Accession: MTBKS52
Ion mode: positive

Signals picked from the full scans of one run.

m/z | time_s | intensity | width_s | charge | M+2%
572.516 | 1020 | 2.7e1 | 9 | - | -
507.450 | 1020 | 2.3e1 | 2 | - | -
549.505 | 1020 | 2.2e1 | 3 | - | -
480.452 | 1020 | 1.5e1 | 4 | - | -
440.940 | 1020 | 1.0e1 | 7 | - | -
554.565 | 1021 | 4.4e1 | 7 | - | -
634.874 | 1021 | 1.2e1 | 5 | - | -
638.646 | 1021 | 5.5e1 | 6 | - | -
706.705 | 1021 | 4.1e1 | 6 | - | -
661.628 | 1021 | 3.0e1 | 5 | - | -
359.233 | 1021 | 2.1e1 | 4 | - | -
621.439 | 1022 | 4.2e1 | 10 | - | -
635.631 | 1022 | 3.6e1 | 5 | - | -
531.381 | 1022 | 2.4e1 | 5 | - | -
186.153 | 1022 | 1.7e1 | 6 | - | -
738.678 | 1022 | 1.5e1 | 6 | - | -
444.331 | 1022 | 1.1e1 | 6 | - | -
454.427 | 1022 | 1.0e1 | 5 | - | -
593.412 | 1022 | 4.5e1 | 7 | - | -
589.526 | 1022 | 3.3e1 | 6 | - | -
639.554 | 1022 | 2.4e1 | 3 | - | -
545.475 | 1022 | 2.4e1 | 4 | - | -
585.495 | 1022 | 2.2e1 | 4 | - | -
514.533 | 1022 | 2.1e1 | 5 | - | -
746.730 | 1022 | 1.9e1 | 5 | - | -
556.460 | 1022 | 1.9e1 | 4 | - | -
452.408 | 1022 | 1.2e1 | 3 | - | -
697.656 | 1023 | 4.8e1 | 3 | - | -
587.522 | 1023 | 3.5e1 | 4 | - | -
591.551 | 1023 | 3.3e1 | 4 | - | -
374.305 | 1023 | 2.6e1 | 2 | - | -
267.177 | 1023 | 2.3e1 | 3 | - | -
294.169 | 1023 | 1.9e1 | 3 | - | -
700.671 | 1023 | 3.8e1 | 10 | - | -
821.533 | 1023 | 2.7e1 | 8 | - | -
699.650 | 1023 | 2.7e1 | 5 | - | -
193.161 | 1023 | 2.5e1 | 2 | - | -
326.873 | 1023 | 1.7e1 | 3 | - | -
625.521 | 1023 | 1.6e1 | 3 | - | -
772.762 | 1023 | 1.4e1 | 4 | - | -
443.330 | 1024 | 5.4e1 | 5 | - | -
588.547 | 1024 | 5.3e1 | 7 | - | -
714.667 | 1024 | 2.6e1 | 2 | - | -
170.100 | 1024 | 9.2e0 | 3 | - | -
644.595 | 1024 | 4.8e1 | 4 | - | -
574.524 | 1024 | 3.6e1 | 6 | - | -
601.522 | 1024 | 3.5e1 | 3 | - | -
508.475 | 1024 | 2.8e1 | 6 | - | -
641.552 | 1024 | 2.8e1 | 6 | - | -
579.562 | 1025 | 5.0e1 | 21 | - | -
704.689 | 1025 | 4.5e1 | 4 | - | -
639.648 | 1025 | 3.1e1 | 8 | - | -
498.905 | 1025 | 2.0e1 | 9 | - | -
504.453 | 1025 | 1.5e1 | 7 | - | -
666.679 | 1025 | 5.4e1 | 11 | - | -
631.590 | 1025 | 4.6e1 | 17 | - | -
551.527 | 1025 | 4.3e1 | 32 | - | -
577.530 | 1025 | 4.2e1 | 5 | - | -
734.752 | 1025 | 3.9e1 | 8 | - | -
629.576 | 1025 | 3.2e1 | 6 | - | -
464.384 | 1025 | 2.8e1 | 3 | - | -
558.493 | 1025 | 2.8e1 | 16 | - | -
657.598 | 1025 | 2.6e1 | 5 | - | -
584.506 | 1025 | 2.0e1 | 5 | - | -
619.591 | 1026 | 5.2e1 | 16 | - | -
617.568 | 1026 | 4.8e1 | 9 | - | -
540.554 | 1026 | 4.4e1 | 5 | - | -
563.514 | 1026 | 3.7e1 | 6 | - | -
556.570 | 1026 | 3.0e1 | 7 | - | -
683.605 | 1026 | 2.0e1 | 6 | - | -
773.797 | 1026 | 1.8e1 | 6 | - | -
365.887 | 1026 | 1.6e1 | 5 | - | -
331.205 | 1026 | 1.4e1 | 4 | - | -
692.685 | 1026 | 5.5e1 | 7 | - | -
635.631 | 1026 | 4.9e1 | 6 | - | -
548.515 | 1026 | 4.9e1 | 22 | - | -
614.557 | 1026 | 4.6e1 | 2 | - | -
684.638 | 1026 | 4.0e1 | 10 | - | -
686.641 | 1026 | 3.9e1 | 9 | - | -
553.542 | 1026 | 3.8e1 | 10 | - | -
186.147 | 1026 | 2.3e1 | 7 | - | -
485.346 | 1026 | 1.9e1 | 7 | - | -
500.502 | 1026 | 1.7e1 | 7 | - | -
301.148 | 1026 | 1.4e1 | 6 | - | -
149.029 | 1026 | 1.1e1 | 5 | - | -
574.531 | 1027 | 4.4e1 | 5 | - | -
512.515 | 1027 | 3.9e1 | 12 | - | -
304.972 | 1027 | 3.4e1 | 18 | - | -
712.658 | 1027 | 2.9e1 | 7 | - | -
519.454 | 1027 | 1.5e1 | 6 | - | -
599.652 | 1027 | 1.3e1 | 3 | - | -
565.540 | 1027 | 5.0e1 | 11 | - | -
633.603 | 1027 | 4.9e1 | 15 | - | -
546.495 | 1027 | 4.2e1 | 6 | - | -
860.629 | 1027 | 3.1e1 | 4 | - | -
585.501 | 1027 | 2.6e1 | 5 | - | -
471.328 | 1027 | 2.5e1 | 9 | - | -
482.462 | 1027 | 2.2e1 | 8 | - | -
760.738 | 1027 | 1.7e1 | 4 | - | -
621.607 | 1028 | 5.3e1 | 30 | - | -
633.609 | 1028 | 4.7e1 | 5 | - | -
508.483 | 1028 | 4.5e1 | 6 | - | -
537.906 | 1028 | 2.3e1 | 2 | - | -
669.597 | 1028 | 2.2e1 | 3 | - | -
359.235 | 1028 | 1.7e1 | 8 | - | -
229.141 | 1028 | 3.5e1 | 5 | - | -
573.509 | 1028 | 2.5e1 | 5 | - | -
197.977 | 1028 | 2.2e1 | 18 | - | -
603.558 | 1029 | 5.0e1 | 19 | - | -
672.632 | 1029 | 4.9e1 | 8 | - | -
615.559 | 1029 | 4.1e1 | 5 | - | -
542.565 | 1029 | 2.7e1 | 6 | - | -
559.492 | 1029 | 2.6e1 | 6 | - | -
530.840 | 1029 | 2.2e1 | 6 | - | -
702.876 | 1029 | 2.1e1 | 5 | - | -
544.473 | 1029 | 2.0e1 | 13 | - | -
569.858 | 1029 | 1.7e1 | 7 | - | -
102.126 | 1029 | 3.0e1 | 4 | - | -
492.451 | 1029 | 1.7e1 | 6 | - | -
170.099 | 1029 | 1.6e1 | 3 | - | -
500.513 | 1029 | 1.5e1 | 8 | - | -
273.170 | 1030 | 4.4e1 | 3 | - | -
657.609 | 1030 | 3.6e1 | 5 | - | -
698.658 | 1030 | 3.5e1 | 10 | - | -
728.698 | 1030 | 3.1e1 | 4 | - | -
112.088 | 1030 | 2.3e1 | 8 | - | -
634.870 | 1030 | 2.2e1 | 7 | - | -
809.834 | 1030 | 1.6e1 | 4 | - | -
504.442 | 1030 | 1.3e1 | 8 | - | -
702.686 | 1031 | 4.5e1 | 9 | - | -
577.548 | 1031 | 4.4e1 | 13 | - | -
229.142 | 1031 | 4.2e1 | 14 | - | -
565.552 | 1031 | 4.1e1 | 7 | - | -
215.124 | 1031 | 3.8e1 | 22 | - | -
599.502 | 1031 | 3.4e1 | 7 | - | -
734.769 | 1031 | 3.3e1 | 3 | - | -
533.478 | 1031 | 2.8e1 | 15 | - | -
523.501 | 1031 | 2.4e1 | 4 | - | -
326.883 | 1031 | 2.2e1 | 4 | - | -
705.817 | 1031 | 2.0e1 | 4 | - | -
703.541 | 1031 | 1.3e1 | 5 | - | -
581.577 | 1031 | 5.0e1 | 29 | - | -
355.287 | 1031 | 4.3e1 | 8 | - | -
684.623 | 1031 | 4.3e1 | 5 | - | -
601.533 | 1031 | 3.9e1 | 5 | - | -
706.717 | 1031 | 3.7e1 | 5 | - | -
561.507 | 1031 | 3.6e1 | 7 | - | -
722.757 | 1031 | 2.1e1 | 4 | - | -
685.646 | 1031 | 2.0e1 | 4 | - | -
528.446 | 1031 | 1.8e1 | 4 | - | -
667.565 | 1031 | 1.6e1 | 4 | - | -
670.621 | 1032 | 4.1e1 | 13 | - | -
551.533 | 1032 | 3.8e1 | 12 | - | -
714.686 | 1032 | 3.6e1 | 8 | - | -
555.562 | 1032 | 3.0e1 | 9 | - | -
656.602 | 1032 | 4.5e1 | 5 | - | -
469.922 | 1032 | 4.3e1 | 12 | - | -
427.293 | 1032 | 3.1e1 | 5 | - | -
535.485 | 1032 | 2.6e1 | 5 | - | -
742.709 | 1032 | 2.4e1 | 6 | - | -
519.469 | 1032 | 1.7e1 | 2 | - | -
631.583 | 1033 | 5.4e1 | 3 | - | -
642.587 | 1033 | 4.7e1 | 17 | - | -
700.662 | 1033 | 3.7e1 | 7 | - | -
629.562 | 1033 | 3.6e1 | 2 | - | -
716.691 | 1033 | 3.5e1 | 3 | - | -
682.626 | 1033 | 3.1e1 | 7 | - | -
146.982 | 1033 | 3.0e1 | 17 | - | -
511.493 | 1033 | 1.9e1 | 10 | - | -
491.423 | 1033 | 1.2e1 | 4 | - | -
315.172 | 1033 | 1.2e1 | 3 | - | -
605.574 | 1033 | 5.5e1 | 11 | - | -
540.545 | 1033 | 5.4e1 | 14 | - | -
591.558 | 1033 | 5.3e1 | 8 | - | -
706.693 | 1033 | 3.8e1 | 7 | - | -
494.452 | 1033 | 3.2e1 | 5 | - | -
731.716 | 1033 | 2.5e1 | 7 | - | -
383.271 | 1033 | 2.1e1 | 5 | - | -
259.154 | 1033 | 1.4e1 | 4 | - | -
391.280 | 1033 | 1.3e1 | 4 | - | -
621.608 | 1034 | 5.5e1 | 25 | - | -
522.497 | 1034 | 4.9e1 | 47 | - | -
600.553 | 1034 | 4.4e1 | 4 | - | -
703.694 | 1034 | 3.4e1 | 3 | - | -
639.664 | 1034 | 2.9e1 | 5 | - | -
732.728 | 1034 | 2.9e1 | 4 | - | -
614.554 | 1034 | 4.9e1 | 21 | - | -
643.579 | 1034 | 4.6e1 | 4 | - | -
597.609 | 1034 | 3.9e1 | 19 | - | -
663.657 | 1034 | 3.6e1 | 6 | - | -
659.618 | 1034 | 3.5e1 | 5 | - | -
102.128 | 1034 | 3.4e1 | 17 | - | -
571.484 | 1034 | 2.9e1 | 3 | - | -
494.470 | 1034 | 2.8e1 | 11 | - | -
719.715 | 1034 | 2.6e1 | 8 | - | -
655.580 | 1034 | 2.3e1 | 4 | - | -
831.564 | 1034 | 1.7e1 | 5 | - | -
275.169 | 1034 | 1.5e1 | 5 | - | -
684.635 | 1035 | 4.1e1 | 6 | 1 | -
570.592 | 1035 | 4.1e1 | 5 | - | -
215.123 | 1035 | 3.8e1 | 9 | - | -
537.510 | 1035 | 3.0e1 | 5 | - | -
587.533 | 1035 | 2.7e1 | 4 | - | -
508.941 | 1035 | 2.0e1 | 4 | - | -
487.356 | 1035 | 5.0e1 | 12 | - | -
553.552 | 1035 | 3.9e1 | 8 | - | -
549.512 | 1035 | 3.2e1 | 6 | - | -
731.586 | 1035 | 3.0e1 | 4 | - | -
573.519 | 1035 | 2.8e1 | 7 | - | -
555.569 | 1035 | 2.7e1 | 6 | - | -
746.712 | 1035 | 2.3e1 | 4 | - | -
482.474 | 1035 | 1.7e1 | 3 | - | -
548.520 | 1036 | 5.5e1 | 9 | - | -
588.537 | 1036 | 5.2e1 | 14 | - | -
619.442 | 1036 | 3.7e1 | 8 | - | -
510.502 | 1036 | 3.3e1 | 16 | - | -
567.571 | 1036 | 3.1e1 | 4 | - | -
671.616 | 1036 | 2.8e1 | 16 | - | -
634.877 | 1036 | 2.5e1 | 4 | - | -
365.890 | 1036 | 2.4e1 | 4 | - | -
625.529 | 1036 | 2.2e1 | 4 | - | -
527.534 | 1036 | 2.1e1 | 9 | - | -
1103.740 | 1036 | 2.1e1 | 4 | 1 | -
519.458 | 1036 | 1.9e1 | 9 | - | -
497.480 | 1036 | 1.6e1 | 5 | - | -
522.505 | 1036 | 4.7e1 | 6 | - | -
583.599 | 1036 | 3.7e1 | 13 | - | -
623.433 | 1036 | 3.7e1 | 5 | - | -
712.663 | 1036 | 3.6e1 | 3 | - | -
675.657 | 1036 | 3.5e1 | 3 | - | -
710.653 | 1036 | 3.5e1 | 4 | - | -
112.086 | 1036 | 2.4e1 | 10 | - | -
462.852 | 1036 | 1.5e1 | 4 | - | -
730.706 | 1037 | 3.4e1 | 9 | - | -
498.902 | 1037 | 3.2e1 | 11 | - | -
657.615 | 1037 | 2.7e1 | 6 | - | -
726.668 | 1037 | 2.7e1 | 8 | - | -
701.421 | 1037 | 2.3e1 | 4 | - | -
514.528 | 1037 | 1.8e1 | 4 | - | -
707.486 | 1037 | 1.5e1 | 5 | - | -
540.542 | 1037 | 5.5e1 | 11 | - | -
579.552 | 1037 | 4.7e1 | 5 | - | -
615.555 | 1037 | 4.4e1 | 7 | - | -
702.663 | 1037 | 4.2e1 | 6 | - | -
680.479 | 1037 | 3.3e1 | 6 | - | -
575.416 | 1037 | 3.1e1 | 8 | - | -
802.780 | 1037 | 2.6e1 | 7 | - | -
753.417 | 1037 | 2.5e1 | 4 | - | -
528.541 | 1037 | 2.3e1 | 5 | - | -
748.516 | 1037 | 2.2e1 | 5 | - | -
733.733 | 1037 | 1.8e1 | 3 | - | -
623.625 | 1038 | 5.4e1 | 10 | - | -
672.640 | 1038 | 5.3e1 | 5 | - | -
691.668 | 1038 | 3.9e1 | 7 | - | -
551.521 | 1038 | 3.6e1 | 2 | - | -
677.676 | 1038 | 3.2e1 | 8 | - | -
569.577 | 1038 | 3.2e1 | 11 | - | -
545.474 | 1038 | 2.2e1 | 5 | - | -
567.559 | 1038 | 4.2e1 | 13 | - | -
631.574 | 1038 | 4.2e1 | 4 | - | -
716.687 | 1038 | 4.1e1 | 5 | - | -
401.934 | 1038 | 3.9e1 | 20 | - | -
496.480 | 1038 | 3.3e1 | 4 | - | -
572.510 | 1038 | 3.1e1 | 15 | - | -
359.231 | 1038 | 1.4e1 | 4 | - | -
485.341 | 1038 | 1.4e1 | 4 | - | -
266.971 | 1038 | 1.4e1 | 5 | - | -
470.463 | 1038 | 1.3e1 | 4 | - | -
524.517 | 1039 | 5.0e1 | 4 | - | -
822.531 | 1039 | 4.8e1 | 6 | - | -
633.609 | 1039 | 4.6e1 | 12 | - | -
700.673 | 1039 | 4.3e1 | 8 | - | -
601.550 | 1039 | 3.4e1 | 7 | - | -
217.104 | 1039 | 2.4e1 | 9 | - | -
530.844 | 1039 | 2.1e1 | 3 | - | -
809.856 | 1039 | 1.7e1 | 5 | - | -
493.435 | 1039 | 1.6e1 | 4 | - | -
508.932 | 1039 | 1.6e1 | 7 | - | -
271.172 | 1039 | 1.2e1 | 4 | - | -
637.638 | 1039 | 4.8e1 | 10 | - | -
574.525 | 1039 | 4.7e1 | 13 | - | -
649.625 | 1039 | 4.7e1 | 5 | - | -
563.518 | 1039 | 3.9e1 | 4 | - | -
584.600 | 1039 | 3.5e1 | 9 | - | -
186.151 | 1039 | 2.4e1 | 5 | - | -
420.313 | 1039 | 2.3e1 | 4 | - | -
557.582 | 1039 | 1.4e1 | 6 | - | -
678.682 | 1040 | 5.0e1 | 3 | - | -
526.529 | 1040 | 5.0e1 | 4 | - | -
637.626 | 1040 | 4.8e1 | 7 | - | -
706.702 | 1040 | 4.6e1 | 8 | - | -
589.539 | 1040 | 4.1e1 | 17 | - | -
546.489 | 1040 | 3.6e1 | 5 | - | -
556.565 | 1040 | 3.2e1 | 6 | - | -
455.300 | 1040 | 2.6e1 | 4 | - | -
513.512 | 1040 | 1.6e1 | 6 | - | -
623.440 | 1040 | 5.1e1 | 7 | - | -
595.582 | 1040 | 5.1e1 | 5 | - | -
651.651 | 1040 | 4.1e1 | 15 | - | -
570.591 | 1040 | 2.9e1 | 8 | - | -
657.588 | 1040 | 2.6e1 | 6 | - | -
773.792 | 1040 | 2.5e1 | 5 | - | -
393.304 | 1040 | 1.8e1 | 6 | - | -
670.632 | 1041 | 4.3e1 | 3 | - | -
629.563 | 1041 | 4.2e1 | 6 | - | -
566.882 | 1041 | 3.8e1 | 16 | - | -
728.700 | 1041 | 3.3e1 | 8 | - | -
625.644 | 1041 | 2.9e1 | 5 | - | -
102.089 | 1041 | 2.8e1 | 31 | - | -
697.643 | 1041 | 1.7e1 | 4 | - | -
495.458 | 1041 | 1.5e1 | 9 | - | -
666.665 | 1041 | 5.3e1 | 4 | - | -
508.486 | 1041 | 3.7e1 | 2 | - | -
512.512 | 1041 | 3.6e1 | 9 | - | -
326.878 | 1041 | 2.1e1 | 6 | - | -
516.454 | 1041 | 1.8e1 | 7 | - | -
598.621 | 1042 | 3.1e1 | 13 | - | -
701.673 | 1042 | 2.4e1 | 4 | - | -
570.483 | 1042 | 2.3e1 | 2 | - | -
492.445 | 1042 | 2.2e1 | 15 | - | -
530.831 | 1042 | 1.7e1 | 4 | - | -
339.349 | 1042 | 1.6e1 | 9 | - | -
716.707 | 1042 | 3.4e1 | 3 | - | -
627.557 | 1042 | 3.3e1 | 17 | - | -
707.719 | 1042 | 2.7e1 | 4 | - | -
559.495 | 1042 | 2.5e1 | 10 | - | -
523.499 | 1042 | 2.4e1 | 3 | - | -
518.468 | 1042 | 2.2e1 | 11 | - | -
541.552 | 1042 | 2.1e1 | 7 | - | -
673.893 | 1042 | 2.0e1 | 6 | - | -
734.765 | 1043 | 4.5e1 | 4 | - | -
524.510 | 1043 | 4.5e1 | 6 | - | -
551.527 | 1043 | 4.3e1 | 5 | - | -
714.674 | 1043 | 4.1e1 | 5 | - | -
649.643 | 1043 | 3.9e1 | 4 | - | -
663.663 | 1043 | 3.9e1 | 10 | - | -
601.533 | 1043 | 3.6e1 | 2 | - | -
537.516 | 1043 | 3.0e1 | 5 | - | -
525.513 | 1043 | 3.0e1 | 11 | - | -
653.663 | 1043 | 3.0e1 | 10 | - | -
501.861 | 1043 | 1.3e1 | 7 | - | -
635.621 | 1043 | 5.5e1 | 9 | - | -
615.549 | 1043 | 4.1e1 | 8 | - | -
508.475 | 1043 | 3.2e1 | 6 | - | -
669.608 | 1043 | 2.8e1 | 8 | - | -
507.463 | 1043 | 2.0e1 | 5 | - | -
834.728 | 1043 | 1.8e1 | 4 | - | -
591.559 | 1044 | 4.7e1 | 8 | - | -
603.551 | 1044 | 4.5e1 | 3 | - | -
586.526 | 1044 | 4.3e1 | 18 | - | -
712.222 | 1044 | 1.4e1 | 4 | - | -
698.212 | 1044 | 4.6e1 | 9 | - | -
498.496 | 1044 | 2.9e1 | 9 | - | -
527.528 | 1044 | 2.5e1 | 4 | - | -
521.466 | 1044 | 2.5e1 | 5 | - | -
497.481 | 1044 | 2.2e1 | 4 | - | -
727.700 | 1044 | 1.5e1 | 4 | - | -
591.549 | 1045 | 4.5e1 | 11 | - | -
586.535 | 1045 | 3.6e1 | 9 | - | -
712.677 | 1045 | 3.1e1 | 5 | - | -
699.225 | 1045 | 3.0e1 | 6 | - | -
523.492 | 1045 | 2.7e1 | 4 | - | -
634.876 | 1045 | 2.6e1 | 7 | - | -
532.484 | 1045 | 2.6e1 | 3 | - | -
625.532 | 1045 | 2.2e1 | 7 | - | -
514.529 | 1045 | 2.0e1 | 7 | - | -
691.160 | 1045 | 1.3e1 | 7 | - | -
455.309 | 1045 | 5.2e1 | 10 | - | -
496.472 | 1045 | 2.5e1 | 6 | - | -
689.153 | 1045 | 2.1e1 | 7 | - | -
686.650 | 1046 | 5.1e1 | 13 | - | -
684.199 | 1046 | 4.3e1 | 9 | 1 | -
670.618 | 1046 | 4.2e1 | 8 | - | -
304.976 | 1046 | 3.9e1 | 8 | - | -
583.593 | 1046 | 3.4e1 | 6 | - | -
700.216 | 1046 | 3.0e1 | 7 | - | -
685.648 | 1046 | 2.7e1 | 6 | - | -
511.490 | 1046 | 2.2e1 | 7 | - | -
611.507 | 1046 | 1.8e1 | 5 | - | -
702.676 | 1046 | 4.8e1 | 4 | - | -
577.551 | 1046 | 4.7e1 | 3 | - | -
684.627 | 1046 | 4.3e1 | 3 | - | -
693.671 | 1046 | 4.2e1 | 4 | - | -
659.632 | 1046 | 3.3e1 | 5 | - | -
587.533 | 1046 | 3.2e1 | 8 | - | -
742.709 | 1046 | 2.7e1 | 4 | - | -
528.544 | 1046 | 2.5e1 | 8 | - | -
653.555 | 1046 | 2.3e1 | 7 | - | -
1023.648 | 1046 | 1.8e1 | 11 | - | -
579.550 | 1047 | 4.7e1 | 6 | - | -
730.714 | 1047 | 4.3e1 | 5 | - | -
535.503 | 1047 | 3.7e1 | 7 | - | -
655.602 | 1047 | 2.9e1 | 4 | - | -
741.876 | 1047 | 2.3e1 | 4 | - | -
493.447 | 1047 | 2.0e1 | 6 | - | -
112.087 | 1047 | 1.6e1 | 4 | - | -
257.139 | 1047 | 1.5e1 | 9 | - | -
672.625 | 1047 | 5.3e1 | 10 | - | -
700.657 | 1047 | 4.6e1 | 5 | - | -
577.543 | 1047 | 4.2e1 | 4 | - | -
